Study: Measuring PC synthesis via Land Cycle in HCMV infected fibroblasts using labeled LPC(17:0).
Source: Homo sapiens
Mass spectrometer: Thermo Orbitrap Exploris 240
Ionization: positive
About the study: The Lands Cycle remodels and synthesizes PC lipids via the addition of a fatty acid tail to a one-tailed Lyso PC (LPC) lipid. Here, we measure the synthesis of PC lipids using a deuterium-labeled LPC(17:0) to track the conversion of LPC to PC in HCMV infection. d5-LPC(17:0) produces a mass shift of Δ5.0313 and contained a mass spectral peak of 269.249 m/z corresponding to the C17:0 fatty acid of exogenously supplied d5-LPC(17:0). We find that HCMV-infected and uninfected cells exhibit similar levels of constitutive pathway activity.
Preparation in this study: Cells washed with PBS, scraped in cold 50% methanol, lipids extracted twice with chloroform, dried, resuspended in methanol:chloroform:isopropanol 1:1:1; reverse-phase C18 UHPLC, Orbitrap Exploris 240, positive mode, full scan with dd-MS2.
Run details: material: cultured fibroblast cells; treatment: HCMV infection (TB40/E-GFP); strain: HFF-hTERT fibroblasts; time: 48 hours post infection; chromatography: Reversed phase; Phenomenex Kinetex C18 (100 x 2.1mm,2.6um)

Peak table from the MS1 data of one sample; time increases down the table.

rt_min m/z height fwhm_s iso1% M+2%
7.26 274.2740 1.6e5 6 - -
7.27 884.6357 6.8e5 5 66 -
7.27 1274.8139 2.3e5 3 - -
7.27 869.6439 2.1e5 3 - -
7.29 736.5264 5.7e5 12 39 -
7.29 1128.7368 5.4e5 7 67 -
7.29 889.5272 2.8e5 11 - -
7.29 873.5406 2.6e5 11 - -
7.29 765.5223 2.2e5 11 - -
7.30 865.5272 3.6e5 14 - -
7.30 832.2394 2.3e5 6 - -
7.30 341.2686 2.0e5 5 - -
7.31 585.4833 6.9e5 6 35 -
7.31 526.2921 1.9e5 5 - -
7.33 1103.8664 6.8e5 6 65 -
7.33 541.4457 6.2e5 6 35 -
7.33 868.6410 3.7e5 9 - -
7.33 752.5192 3.2e5 6 - -
7.33 898.5527 3.0e5 11 89 -
7.33 489.2244 3.0e5 37 - -
7.33 804.6102 1.4e5 5 - -
7.33 616.5417 1.3e5 5 - -
7.33 953.7040 1.2e5 3 - -
7.34 502.2924 3.0e5 7 - -
7.34 693.5251 1.9e5 6 - -
7.35 792.4903 6.3e5 5 46 -
7.35 740.5567 5.4e5 18 57 -
7.35 828.5739 4.8e5 17 - -
7.35 657.5812 4.0e5 4 - -
7.35 939.5918 3.7e5 6 - -
7.37 679.5974 7.0e5 5 54 -
7.37 1100.9397 6.5e5 3 75 -
7.37 524.4073 3.3e5 9 - -
7.37 1538.0761 3.3e5 4 - -
7.37 862.5551 3.0e5 14 - -
7.37 888.5235 1.7e5 6 - -
7.37 776.5183 1.7e5 6 - -
7.38 576.4748 6.8e5 4 - -
7.38 563.5189 5.5e5 4 - -
7.38 664.6393 3.2e5 4 - -
7.38 578.5309 3.2e5 4 - -
7.38 816.6073 2.9e5 6 - -
7.38 917.6097 2.7e5 6 - -
7.38 786.4824 2.5e5 4 - -
7.38 805.5769 2.1e5 8 - -
7.38 698.2544 1.8e5 8 - -
7.39 1490.9062 7.0e5 5 106 36
7.39 583.5080 5.2e5 5 - -
7.39 582.5565 4.7e5 5 - -
7.39 857.5847 4.4e5 7 - -
7.39 812.5956 3.0e5 7 - -
7.39 235.1692 2.5e5 4 - -
7.39 829.5773 2.4e5 14 - -
7.41 1485.9518 5.1e5 3 84 -
7.41 762.4824 4.8e5 5 - -
7.41 686.1990 4.2e5 6 - -
7.41 1470.0293 3.5e5 3 81 105
7.42 1442.0569 5.8e5 4 90 37
7.42 790.5341 2.6e5 4 - -
7.42 807.6360 2.5e5 6 - -
7.42 1536.0605 1.9e5 5 - -
7.42 863.5579 1.6e5 4 - -
7.43 685.4348 6.6e5 4 63 -
7.43 1508.0988 3.2e5 5 - -
7.43 607.3907 3.1e5 4 - -
7.43 818.5061 3.1e5 3 - -
7.45 577.5187 6.6e5 6 - -
7.45 722.5266 6.6e5 5 - -
7.45 824.5376 3.8e5 4 - -
7.45 874.5529 2.5e5 10 - -
7.45 1328.8775 2.4e5 3 - -
7.45 395.2259 1.6e5 6 - -
7.46 789.5587 5.9e5 6 - -
7.46 804.5740 2.8e5 8 - -
7.46 526.3161 2.3e5 5 - -
7.47 660.5920 5.9e5 6 - -
7.47 755.6030 4.9e5 6 - -
7.47 837.6080 4.4e5 6 - -
7.49 712.5266 6.8e5 5 53 -
7.49 209.1172 5.8e5 130 - -
7.49 844.6407 5.7e5 7 77 -
7.49 1556.1001 4.8e5 3 - -
7.49 1507.0908 2.6e5 8 - -
7.50 1291.8613 6.4e5 3 - -
7.50 754.5740 6.3e5 12 - -
7.50 1543.1487 6.1e5 7 147 -
7.50 846.5993 5.5e5 6 - -
7.50 1142.7518 5.4e5 3 - -
7.50 829.6778 4.9e5 6 - -
7.50 685.2023 4.8e5 7 - -
7.50 562.4095 3.0e5 9 - -
7.51 759.2209 5.4e5 21 - -
7.51 795.0680 4.9e5 6 - -
7.51 1478.1155 3.9e5 5 - -
7.51 1532.1574 2.6e5 6 - -
7.53 788.5162 5.9e5 6 - -
7.53 603.5345 5.4e5 7 - -
7.53 788.4980 4.8e5 5 - -
7.54 868.5465 4.5e5 10 - -
7.55 604.5378 4.3e5 4 - -
7.57 745.6212 6.1e5 10 - -
7.57 1495.1509 5.5e5 6 - -
7.58 763.5454 4.6e5 6 - -
7.58 878.6828 3.9e5 8 - -
7.58 1560.0953 3.5e5 5 - -
7.58 520.3630 3.5e5 12 - -
7.58 1568.1600 3.3e5 5 - -
7.59 228.9656 6.1e5 15 - -
7.59 1519.0921 4.7e5 3 - -
7.61 785.0849 6.6e5 9 - -
7.61 531.4447 3.4e5 38 - -
7.61 714.5427 3.2e5 10 - -
7.62 808.0754 4.0e5 10 - -
7.62 624.5781 3.1e5 6 - -
7.63 552.5346 6.1e5 3 - -
7.63 338.3416 4.8e5 12 - -
7.63 830.6368 4.5e5 8 - -
7.65 886.6516 5.1e5 7 - -
7.65 760.2185 5.0e5 6 - -
7.65 864.5700 4.5e5 14 49 -
7.65 705.5897 3.0e5 5 - -
7.66 820.6098 3.0e5 3 - -
7.67 792.5646 5.4e5 10 - -
7.67 866.5396 4.6e5 10 - -
7.67 771.6362 3.6e5 7 - -
7.67 564.4314 2.8e5 15 - -
7.69 732.6090 5.1e5 2 - -
7.69 676.5268 5.0e5 7 - -
7.69 900.5684 3.4e5 10 - -
7.69 848.6148 2.9e5 10 - -
7.69 805.5757 2.8e5 7 - -
7.70 894.5621 4.1e5 10 - -
7.70 568.3629 3.5e5 6 - -
7.70 1173.7458 2.6e5 4 - -
7.71 1182.7643 6.3e5 5 85 -
7.71 756.5893 5.2e5 15 70 -
7.71 1512.1351 5.2e5 5 - -
7.71 1200.7760 5.0e5 3 69 -
7.71 641.5457 4.6e5 3 - -
7.71 1488.1361 3.8e5 4 - -
7.71 765.5610 3.7e5 8 - -
7.71 235.1692 2.8e5 16 - -
7.73 1151.8127 4.8e5 4 83 -
7.73 561.5238 4.5e5 5 - -
7.73 1160.7816 4.4e5 3 - -
7.73 819.5929 3.7e5 14 - -
7.73 696.6132 3.5e5 4 - -
7.73 901.5717 3.2e5 9 - -
7.73 778.6160 2.9e5 4 - -
7.74 605.5500 3.2e5 6 - -
7.74 917.5587 3.0e5 10 - -
7.75 831.5692 2.0e5 6 - -
7.77 636.5921 3.4e5 4 - -
7.78 721.5563 4.1e5 5 - -
7.78 279.1590 2.4e5 8 - -
7.78 502.2928 2.0e5 3 - -
7.78 839.5607 1.6e5 4 - -
7.79 399.1777 6.0e5 22 - -
7.79 781.6184 4.2e5 9 - -
7.79 782.6494 4.2e5 5 52 -
7.79 568.5662 2.3e5 10 - -
7.79 572.4883 2.2e5 8 - -
7.79 887.6337 2.2e5 12 - -
7.81 818.5896 6.5e5 9 - -
7.81 815.5612 3.1e5 6 - -
7.81 804.6310 3.0e5 7 77 -
7.81 526.4232 2.6e5 6 - -
7.81 526.3161 2.5e5 28 - -
7.81 554.5504 2.5e5 3 - -
7.81 490.2281 1.3e5 6 - -
7.82 820.5213 4.7e5 6 - -
7.82 834.5227 3.6e5 17 - -
7.82 1110.7868 2.3e5 3 - -
7.83 569.4770 5.4e5 5 - -
7.83 773.5253 2.9e5 4 - -
7.83 782.6210 2.5e5 8 - -
7.83 804.5737 1.8e5 6 - -
7.83 926.5846 1.5e5 7 - -
7.85 600.5195 5.0e5 12 - -
7.85 1154.9739 3.6e5 3 - -
7.85 341.2684 2.4e5 6 - -
7.86 844.6050 3.8e5 20 66 -
7.86 790.5147 3.3e5 4 - -
7.86 1160.8014 3.0e5 4 - -
7.86 1504.1096 2.8e5 4 94 -
7.86 611.5394 2.2e5 6 - -
7.86 1183.7889 1.4e5 6 - -
7.87 814.5317 5.9e5 6 53 -
7.87 1356.9096 4.8e5 5 85 -
7.87 806.6490 2.6e5 5 - -
7.87 400.1811 2.2e5 12 - -
7.87 565.5662 1.8e5 14 - -
7.87 1567.0967 1.7e5 6 - -
7.89 667.6705 6.6e5 3 - -
7.89 1538.1125 6.6e5 4 88 77
7.89 1144.7674 6.5e5 4 - -
7.89 1520.1023 5.2e5 4 103 92
7.89 1544.0999 4.5e5 4 - -
7.89 806.6047 3.8e5 12 - -
7.89 1293.8764 2.6e5 3 - -
7.89 693.6669 2.4e5 3 - -
7.89 802.5736 2.1e5 6 - -
7.89 833.2404 1.8e5 14 - -
7.89 809.6386 1.3e5 8 - -
7.89 685.6164 1.2e5 6 - -
7.90 847.6883 6.3e5 5 56 -
7.90 822.6567 3.5e5 9 - -
7.90 858.5200 2.4e5 8 - -
7.91 830.6468 7.1e5 4 60 -
7.91 772.6105 6.2e5 6 - -
7.91 1387.8799 3.6e5 5 - -
7.91 1365.8978 3.3e5 3 - -
7.91 886.6306 2.8e5 10 - -
7.91 846.5968 2.0e5 15 - -
7.91 851.5739 1.8e5 6 - -
7.91 251.1641 1.8e5 9 - -
7.93 763.7277 4.4e5 6 61 -
7.93 1148.8020 4.2e5 4 - -
7.93 684.5892 3.0e5 3 - -
7.93 1170.7840 3.0e5 3 74 -
7.93 523.4719 2.3e5 5 - -
7.93 442.2280 2.0e5 18 - -
7.94 749.6147 3.8e5 11 - -
7.94 1222.3441 2.7e5 5 - -
7.94 738.5403 2.4e5 5 - -
7.94 562.4098 2.3e5 26 - -
7.94 586.4522 1.7e5 6 - -
7.95 808.6371 6.1e5 11 - -
7.95 840.5470 2.5e5 4 - -
7.95 479.3196 1.3e5 6 - -
7.97 834.5219 2.9e5 9 - -
7.97 680.4795 2.3e5 4 - -
7.97 528.4104 1.6e5 9 - -
7.98 902.5837 4.6e5 10 71 -
7.98 822.5378 2.2e5 6 - -
7.98 892.5550 1.8e5 6 - -
7.98 279.1589 1.7e5 4 - -
7.98 841.5774 1.6e5 11 - -
7.99 822.6250 3.8e5 14 - -
7.99 901.6368 2.6e5 11 73 -
7.99 750.5565 1.3e5 6 - -
8.01 761.6532 5.9e5 10 69 -
8.01 818.6463 5.8e5 3 - -
8.01 808.6209 4.0e5 6 - -
8.01 850.5709 2.7e5 7 - -
8.01 574.5555 2.4e5 4 - -
8.01 919.5746 2.2e5 10 - -
8.01 828.5485 2.0e5 5 - -
8.02 869.5588 4.8e5 12 62 -
8.02 850.6303 4.4e5 14 67 -
8.02 634.5399 3.5e5 6 - -
8.02 479.3923 1.4e5 10 - -
8.03 822.5977 7.0e5 18 64 -
8.03 861.6167 4.6e5 13 - -
8.03 800.1083 4.2e5 8 - -
8.03 674.6440 3.9e5 8 - -
8.03 1576.2261 3.6e5 8 92 -
8.03 639.4956 3.3e5 5 - -
8.03 822.1234 3.1e5 9 - -
8.03 818.5888 2.9e5 12 - -
8.03 831.6936 2.7e5 10 - -
8.03 832.6521 2.6e5 12 - -
8.03 617.5127 2.5e5 4 - -
8.03 816.5482 2.1e5 9 - -
8.03 550.3525 1.8e5 14 - -
8.03 817.5764 1.7e5 14 - -
8.03 843.5926 1.5e5 3 - -
8.03 485.2728 1.5e5 8 - -
8.05 888.6464 5.6e5 15 52 -
8.05 535.3968 4.7e5 60 - -
8.05 835.6563 4.6e5 10 - -
8.05 946.5728 4.2e5 10 62 -
8.05 734.6060 3.9e5 12 - -
8.05 823.1259 2.7e5 6 - -
8.05 940.5548 2.5e5 10 - -
8.05 419.3156 2.2e5 17 - -
8.05 467.4094 2.2e5 4 - -
8.05 584.5249 1.8e5 6 - -
8.05 848.6725 1.3e5 6 - -
8.05 624.5815 1.2e5 10 - -
8.06 868.5552 7.0e5 15 - -
8.06 872.5676 4.2e5 8 49 -
8.06 549.4875 1.7e5 6 - -
8.06 720.5537 1.6e5 9 - -
8.06 589.4796 1.5e5 6 - -
8.07 799.5412 3.1e5 12 - -
8.07 785.6257 3.1e5 8 - -
8.07 799.6305 2.6e5 11 - -
8.07 440.3583 1.7e5 6 - -
8.09 784.6213 3.7e5 21 - -
8.09 450.3577 2.7e5 24 - -
8.09 974.7485 2.4e5 3 - -
8.09 572.4882 2.3e5 23 - -
8.09 862.5706 1.6e5 3 - -
8.09 339.3450 1.5e5 21 - -
8.09 782.6491 1.4e5 6 - -
8.09 371.1014 1.2e5 6 - -
8.10 1202.7918 4.7e5 6 72 -
8.10 1153.8274 3.9e5 3 70 -
8.10 537.5352 2.3e5 13 - -
8.10 805.5925 1.9e5 10 - -
8.10 775.6300 1.7e5 7 - -
8.10 341.2686 9.7e4 5 - -
8.11 758.6048 6.3e5 16 64 -
8.11 735.6083 1.6e5 5 - -
8.13 502.4100 2.9e5 31 - -
8.13 644.5727 2.2e5 22 - -
8.13 837.5450 1.9e5 7 - -
8.13 816.5737 1.9e5 15 - -
8.13 780.5512 1.8e5 9 - -
8.13 484.3844 1.7e5 16 - -
8.13 756.5520 1.6e5 14 - -
8.13 846.6354 1.4e5 17 - -
8.14 1184.7999 6.9e5 4 58 -
8.14 828.6363 3.6e5 12 - -
8.14 542.4261 2.3e5 5 - -
8.14 824.1069 1.9e5 6 - -
8.14 930.5453 1.7e5 8 - -
8.14 852.5868 1.3e5 6 - -
8.15 235.1692 2.6e5 6 - -
8.15 581.5612 2.3e5 3 - -
8.15 835.5246 1.9e5 6 - -
8.15 824.5531 1.8e5 9 - -
8.15 694.7179 1.3e5 3 - -
8.17 593.5975 6.2e5 5 47 -
8.17 766.6541 5.7e5 4 - -
8.17 837.6825 3.7e5 10 60 -
8.17 846.6205 3.3e5 19 63 53
8.17 803.5742 3.0e5 8 - -
8.17 694.4952 2.5e5 3 - -
8.17 921.5894 1.9e5 10 - -
8.17 771.5713 1.1e5 5 - -
8.17 791.5755 9.9e4 9 - -
8.18 587.5482 6.4e5 4 - -
8.18 624.6397 3.2e5 4 - -
8.18 761.7123 2.7e5 6 - -
8.18 885.7840 2.6e5 4 - -
8.18 630.4781 1.8e5 6 - -
8.18 707.5411 1.2e5 22 - -
8.18 531.4623 9.2e4 9 - -
8.19 774.5372 4.5e5 7 54 -
8.19 611.1837 2.5e5 25 - -
8.19 282.2790 2.2e5 3 - -
8.19 872.6359 1.9e5 20 - -
8.19 731.5413 1.1e5 6 - -
8.21 802.5713 5.9e5 10 - -
8.21 610.5399 3.1e5 7 42 -
8.21 771.6366 2.8e5 5 - -
8.21 904.5996 2.0e5 15 - -
8.21 825.5570 1.5e5 5 - -
8.22 911.8006 6.5e5 5 76 24
8.22 630.6178 3.6e5 4 49 -
8.22 848.6364 3.6e5 3 42 -
8.22 876.6692 3.1e5 4 67 -
8.22 615.4955 2.9e5 8 - -
8.22 575.5030 1.7e5 5 - -
8.22 663.6111 1.3e5 7 - -
8.22 605.5502 9.7e4 7 - -
8.23 760.6206 3.7e5 17 51 -
8.23 694.6332 2.0e5 7 - -
8.23 854.6870 1.6e5 3 - -
8.23 660.6135 1.4e5 11 - -
8.23 749.5880 1.3e5 4 - -
8.23 377.1959 9.7e4 11 - -
8.25 842.5635 4.3e5 6 63 -
8.25 757.5927 4.0e5 10 - -
8.25 1160.7988 2.0e5 3 - -
8.25 1295.3645 1.9e5 3 - -
8.25 759.6369 1.5e5 7 - -
8.25 440.3579 1.2e5 6 - -
8.25 859.6626 1.1e5 4 - -
8.25 847.6646 9.2e4 5 - -
8.26 460.3057 9.3e4 5 - -
8.26 887.6320 9.2e4 8 - -
8.27 804.5893 3.1e5 4 38 -
8.27 807.5716 7.3e4 3 - -
8.29 825.6832 5.4e5 10 47 -
8.29 790.5719 1.7e5 4 - -
8.29 682.6338 1.5e5 3 - -
8.29 878.6401 1.1e5 8 - -
8.29 736.5750 1.1e5 7 - -
8.29 800.5540 1.0e5 7 - -
8.30 762.5894 5.2e5 16 - -
8.30 720.6497 1.7e5 8 - -
8.30 626.5867 1.7e5 5 - -
8.30 644.5973 1.3e5 8 - -
8.31 636.5558 3.4e5 6 41 -
8.31 823.1307 3.1e5 7 - -
8.31 808.6638 2.6e5 6 61 -
8.31 1150.8180 2.5e5 3 66 -
8.31 780.6339 2.1e5 5 40 -
8.31 1172.7997 1.5e5 3 - -
8.31 814.5591 1.3e5 7 - -
8.31 642.5148 1.2e5 5 - -
8.33 796.5824 6.2e5 7 - -
8.33 851.6385 5.6e5 9 77 -
8.33 203.0810 3.8e5 6 - -
8.33 894.6279 2.5e5 14 62 -
8.33 877.6362 2.4e5 7 - -
8.33 786.6807 2.4e5 4 - -
